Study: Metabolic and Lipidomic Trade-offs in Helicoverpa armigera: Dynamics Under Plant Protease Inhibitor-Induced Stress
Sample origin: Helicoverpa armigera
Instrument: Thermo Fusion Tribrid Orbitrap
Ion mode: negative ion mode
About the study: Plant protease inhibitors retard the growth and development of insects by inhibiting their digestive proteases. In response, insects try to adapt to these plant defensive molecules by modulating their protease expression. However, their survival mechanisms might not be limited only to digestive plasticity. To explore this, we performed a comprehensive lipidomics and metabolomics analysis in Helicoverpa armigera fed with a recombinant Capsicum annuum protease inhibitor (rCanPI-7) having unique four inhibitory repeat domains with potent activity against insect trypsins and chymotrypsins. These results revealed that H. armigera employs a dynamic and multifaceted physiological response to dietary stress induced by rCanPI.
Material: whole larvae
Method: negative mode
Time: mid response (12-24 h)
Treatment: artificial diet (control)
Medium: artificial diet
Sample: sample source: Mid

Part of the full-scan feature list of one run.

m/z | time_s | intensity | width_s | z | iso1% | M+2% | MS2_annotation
940.4556 | 587 | 2.6e5 | 9 | 1 | 52 | 15 |
1008.4430 | 587 | 1.2e5 | 7 | 1 | 46 | 15 |
736.4941 | 589 | 9.6e6 | 14 | 1 | 44 | 11 |
824.5466 | 594 | 9.9e6 | 19 | 1 | 49 | 14 | PC 36:5, C44H78NO8P [M+HCOO]-
833.5185 | 594 | 8.1e5 | 22 | 1 | 47 | 13 | PI 34:2, C43H79O13P [M-H]-
573.4534 | 594 | 6.4e5 | 22 | 1 | 38 | - | C36H61O5-
637.5169 | 594 | 1.4e5 | 17 | 1 | 39 | - | C37H69N2O6-
719.5354 | 598 | 1.6e6 | 15 | 1 | 43 | 10 |
892.5328 | 599 | 1.1e6 | 19 | 1 | 51 | 15 | C46H80NNaO12P-
709.4824 | 599 | 3.7e5 | 21 | - | - | - | *OCC(COP(=O)(O)OC)O* with * = 2 chains, 36:4 in total, C40H71O8P [M-H]-
960.5202 | 599 | 3.0e5 | 21 | 1 | 54 | 16 |
814.5177 | 599 | 1.3e5 | 21 | 1 | 50 | 28 |
787.5222 | 601 | 1.7e5 | 15 | 1 | 43 | 13 | C39H77N2NaO10P-
1028.5078 | 601 | 1.3e5 | 21 | 1 | 50 | 17 |
673.4934 | 602 | 2.0e5 | 14 | 1 | 38 | 10 |
698.4775 | 604 | 1.8e5 | 17 | 1 | 32 | - | PE 33:3, C38H70NO8P [M-H]-
551.4688 | 606 | 2.4e6 | 24 | 1 | 37 | 7 | C34H63O5-
883.5349 | 606 | 2.5e5 | 18 | 1 | 52 | 15 | PI 38:5, C47H81O13P [M-H]-
619.4567 | 606 | 2.0e5 | 21 | 1 | 37 | 5 |
745.5034 | 608 | 1.5e6 | 16 | 1 | 45 | 11 |
761.5459 | 608 | 5.0e5 | 14 | 1 | 43 | - | C39H77N2O7P [M+HCOO]-
686.4775 | 608 | 3.8e5 | 16 | 1 | 41 | 9 |
663.5329 | 608 | 3.2e5 | 26 | 1 | 42 | 11 | C39H71N2O6-
821.5434 | 608 | 2.5e5 | 14 | 1 | 46 | 14 |
813.4915 | 608 | 1.7e5 | 16 | 1 | 41 | 14 | C41H75NaO12P-
731.5359 | 608 | 1.2e5 | 16 | 1 | 41 | - | SM 33:2;O2, C38H75N2O6P [M+HCOO]-
577.4848 | 609 | 6.7e6 | 21 | 1 | 39 | 9 | C36H65O5-
645.4721 | 609 | 4.7e5 | 18 | 1 | 41 | 9 | C37H66NaO7-
859.5349 | 611 | 1.5e6 | 16 | 1 | 50 | 14 |
689.5484 | 611 | 3.6e5 | 16 | 1 | 45 | 11 |
812.5459 | 611 | 2.4e5 | 16 | 1 | 46 | 16 |
613.4615 | 611 | 1.5e5 | 23 | - | - | - | C36H66ClO5-
713.4597 | 611 | 1.5e5 | 20 | 1 | 41 | 10 |
927.5226 | 611 | 1.4e5 | 18 | 1 | 51 | 17 | C46H81NaO15P-
369.3376 | 613 | 3.0e5 | 16 | 1 | 25 | 3 | C23H45O3-
758.5433 | 613 | 2.6e5 | 16 | 1 | 44 | 12 | C41H76NO11-
771.5192 | 613 | 2.6e5 | 13 | 1 | 45 | - |
786.5306 | 613 | 2.1e5 | 14 | 1 | 38 | 7 | PC 33:3, C41H76NO8P [M+HCOO]-
742.5401 | 613 | 1.0e5 | 14 | 1 | 37 | - |
784.5143 | 615 | 4.0e5 | 13 | 1 | 44 | - | PS 36:3, C42H76NO10P [M-H]-
565.3906 | 617 | 2.2e6 | 9 | 1 | 40 | 8 | C36H53O5-
774.5301 | 617 | 1.7e6 | 9 | 1 | 45 | 12 | PC 32:2, C40H76NO8P [M+HCOO]-
645.4984 | 617 | 2.7e5 | 12 | 1 | 35 | 8 |
842.5174 | 617 | 2.4e5 | 9 | 1 | 48 | 11 | C42H78NNaO12P-
847.5355 | 617 | 1.4e5 | 9 | 1 | 52 | - | PI 35:2, C44H81O13P [M-H]-
721.5525 | 617 | 1.0e5 | 11 | 1 | 45 | - |
738.5068 | 620 | 5.3e6 | 9 | - | - | - |
806.4973 | 622 | 1.7e6 | 9 | 1 | 48 | 12 |
657.4995 | 622 | 6.2e5 | 14 | 1 | 41 | 9 |
780.4812 | 622 | 5.9e5 | 9 | 1 | 45 | 10 | C40H72NNaO10P-
874.4844 | 622 | 2.1e5 | 9 | 1 | 48 | - |
762.5096 | 622 | 1.8e5 | 12 | 1 | 48 | 15 | PE 38:6, C43H74NO8P [M-H]-
739.5109 | 624 | 1.3e7 | 14 | 1 | 25 | 4 |
826.5596 | 624 | 1.1e7 | 7 | - | - | - |
712.4952 | 624 | 1.1e7 | 12 | 1 | 42 | 10 |
738.4678 | 624 | 1.9e5 | 9 | - | - | - |
675.5106 | 625 | 1.2e5 | 18 | 1 | 39 | - |
850.5619 | 625 | 1.1e5 | 18 | 1 | 61 | 12 | PC 38:6, C46H80NO8P [M+HCOO]-
611.4009 | 629 | 1.6e5 | 18 | 1 | 40 | - |
826.5679 | 631 | 5.5e7 | 19 | 1 | 48 | 13 |
800.5482 | 631 | 2.8e6 | 23 | 1 | 49 | 14 | PC 34:3, C42H78NO8P [M+HCOO]-
816.5372 | 631 | 3.4e5 | 28 | 1 | 47 | 25 |
733.5547 | 631 | 2.6e5 | 18 | 1 | 35 | 15 |
549.4543 | 631 | 2.1e5 | 25 | 1 | 39 | - | C34H61O5-
827.5171 | 631 | 1.9e5 | 19 | 1 | 57 | - |
835.5331 | 631 | 1.4e5 | 27 | 1 | 54 | - | PI 34:1, C43H81O13P [M-H]-
206.6420 | 631 | 9.9e4 | 23 | - | - | - |
826.5346 | 632 | 8.6e5 | 16 | - | - | - |
700.4953 | 632 | 2.6e5 | 18 | 1 | 42 | 10 | PE 33:2, C38H72NO8P [M-H]-
763.5634 | 632 | 2.2e5 | 18 | 1 | 50 | 14 |
745.5515 | 634 | 1.7e6 | 20 | 1 | 45 | 11 | SM 34:2;O2, C39H77N2O6P [M+HCOO]-
711.5005 | 636 | 1.1e5 | 20 | - | - | - | C40H73O8P [M-H]-
775.5640 | 636 | 1.1e5 | 21 | 1 | 49 | - |
553.4858 | 640 | 4.7e5 | 21 | - | - | - | C34H65O5-
861.5518 | 641 | 2.2e6 | 20 | 1 | 49 | 14 | PI 36:2, C45H83O13P [M-H]-
894.5502 | 641 | 2.1e6 | 30 | 1 | 52 | 15 |
383.3541 | 641 | 6.6e5 | 20 | 1 | 25 | 3 | C24H47O3-
747.5198 | 641 | 3.6e5 | 16 | 1 | 42 | 12 | PG 34:1, C40H77O10P [M-H]-
868.5345 | 641 | 1.3e5 | 36 | - | - | - |
788.5475 | 643 | 8.2e5 | 16 | 1 | 48 | 12 | PC 33:2, C41H78NO8P [M+HCOO]-
659.5157 | 645 | 3.5e6 | 14 | 1 | 40 | 9 |
823.5671 | 645 | 1.6e5 | 16 | 1 | 28 | - |
554.4803 | 647 | 1.0e6 | 13 | 1 | 35 | 7 | C33H64NO5-
726.5100 | 647 | 4.4e5 | 13 | 1 | 28 | 15 |
688.4945 | 647 | 2.5e5 | 14 | 1 | 39 | 9 |
596.4912 | 649 | 7.3e5 | 9 | 1 | 39 | 7 |
962.5378 | 649 | 2.8e5 | 16 | 1 | 52 | 16 |
744.5651 | 649 | 1.7e5 | 11 | 1 | 28 | - | C41H78NO10-
929.5400 | 649 | 1.2e5 | 16 | 1 | 46 | 15 | C46H83NaO15P-
727.5023 | 649 | 1.2e5 | 13 | 1 | 54 | 13 |
852.5778 | 649 | 1.0e5 | 16 | 1 | 57 | 19 |
579.5013 | 650 | 1.0e6 | 30 | 1 | 42 | 8 | C36H67O5-
814.5636 | 650 | 6.1e5 | 14 | 1 | 46 | 12 | PC 35:3, C43H80NO8P [M+HCOO]-
722.5140 | 650 | 3.9e5 | 14 | 1 | 44 | 7 |
773.5358 | 650 | 2.6e5 | 12 | - | - | - | PG 36:2, C42H79O10P [M-H]-
701.5265 | 652 | 2.2e5 | 16 | 1 | 46 | 10 |
782.4973 | 654 | 1.9e6 | 12 | 1 | 45 | 9 |
714.4727 | 654 | 2.5e5 | 9 | 1 | 37 | - |
850.4844 | 654 | 2.3e5 | 7 | 1 | 45 | 14 |
714.4791 | 654 | 2.2e5 | 12 | 1 | 43 | - |
